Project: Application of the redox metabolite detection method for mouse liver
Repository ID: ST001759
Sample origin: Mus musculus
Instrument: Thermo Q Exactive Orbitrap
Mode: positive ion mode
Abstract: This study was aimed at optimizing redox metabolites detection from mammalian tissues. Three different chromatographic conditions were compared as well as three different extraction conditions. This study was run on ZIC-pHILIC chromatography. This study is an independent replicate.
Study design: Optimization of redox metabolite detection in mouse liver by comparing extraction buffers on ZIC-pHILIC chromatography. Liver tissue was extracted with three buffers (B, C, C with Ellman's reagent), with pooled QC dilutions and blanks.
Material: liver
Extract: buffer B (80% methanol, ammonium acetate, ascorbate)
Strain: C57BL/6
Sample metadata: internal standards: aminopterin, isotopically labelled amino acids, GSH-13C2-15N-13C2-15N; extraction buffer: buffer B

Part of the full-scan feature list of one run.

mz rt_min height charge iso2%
168.123 0.12 2.5e4 - -
411.179 0.17 3.4e4 - -
362.369 0.19 3.3e4 - -
370.147 0.24 2.6e4 - -
654.566 0.27 4.5e4 - -
588.447 0.27 4.0e4 - -
339.312 0.27 3.3e4 - -
252.159 0.27 3.2e4 - -
74.093 0.29 1.8e5 - -
616.478 0.29 4.7e4 - -
400.254 0.29 4.0e4 - -
872.768 0.29 3.8e4 - -
173.154 0.29 3.2e4 - -
317.149 0.29 2.9e4 - -
122.060 0.29 2.8e4 - -
428.337 0.32 3.5e4 - -
115.075 0.34 3.9e4 - -
220.182 0.34 3.6e4 - -
289.273 0.34 3.4e4 - -
392.373 0.34 3.2e4 - -
183.102 0.34 2.8e4 - -
74.114 0.37 1.4e5 - -
208.934 0.37 3.4e4 - -
898.783 0.37 2.5e4 - -
74.080 0.39 1.6e5 - -
308.279 0.39 3.4e4 - -
450.369 0.39 2.8e4 - -
713.647 0.42 2.6e4 - -
847.755 0.44 3.6e4 - -
187.133 0.44 3.0e4 - -
164.067 0.44 2.8e4 - -
172.097 0.44 2.8e4 - -
160.181 0.44 2.8e4 - -
143.107 0.47 4.2e4 - -
174.992 0.47 3.6e4 - -
752.514 0.47 2.7e4 - -
124.039 0.49 3.7e4 - -
109.101 0.49 2.5e4 - -
158.190 0.52 3.2e4 - -
685.203 0.52 3.2e4 - -
665.466 0.52 3.1e4 - -
392.168 0.52 3.1e4 - -
116.016 0.52 2.3e4 - -
300.169 0.57 3.5e4 - -
125.036 0.59 3.5e4 - -
284.206 0.59 3.4e4 - -
252.217 0.59 3.1e4 - -
205.137 0.59 2.9e4 - -
200.201 0.59 2.8e4 - -
471.105 0.59 2.7e4 - -
540.447 0.59 2.5e4 - -
236.113 0.62 3.8e4 - -
522.281 0.62 3.8e4 - -
346.310 0.62 2.8e4 - -
422.338 0.62 2.8e4 - -
131.118 0.62 2.3e4 - -
428.337 0.64 3.8e4 - -
758.220 0.64 3.5e4 - -
306.300 0.64 3.4e4 - -
405.300 0.64 2.9e4 - -
710.628 0.69 3.5e4 - -
291.253 0.69 3.3e4 - -
285.200 0.72 3.7e4 - -
160.181 0.72 3.2e4 - -
312.228 0.72 2.9e4 - -
151.012 0.72 2.8e4 - -
958.877 0.74 3.2e4 - -
235.180 0.74 2.9e4 - -
264.253 0.74 2.3e4 - -
847.755 0.77 2.6e4 - -
220.199 0.82 3.0e4 - -
138.055 0.82 2.5e4 - -
186.149 0.84 3.7e4 - -
445.120 0.84 3.0e4 - -
278.269 0.84 2.7e4 - -
181.122 0.84 2.7e4 - -
126.091 0.84 2.5e4 - -
116.071 0.84 2.2e4 - -
118.069 0.87 4.0e4 - -
369.351 0.87 3.4e4 - -
305.171 0.87 3.3e4 - -
183.102 0.87 2.8e4 - -
118.065 0.87 2.6e4 - -
333.300 0.89 2.7e4 - -
189.149 0.89 2.2e4 - -
173.154 0.92 3.8e4 - -
463.147 0.92 3.5e4 - -
417.040 0.92 2.9e4 - -
251.070 0.92 2.6e4 - -
346.310 0.94 4.2e4 - -
378.261 0.94 2.9e4 - -
527.435 0.94 2.7e4 - -
322.910 0.94 2.3e4 - -
626.534 0.94 2.1e4 - -
872.769 0.97 3.9e4 - -
235.180 0.97 3.1e4 - -
332.005 0.97 2.7e4 - -
196.126 0.97 2.7e4 - -
759.220 0.97 2.3e4 - -
769.709 0.99 3.6e4 - -
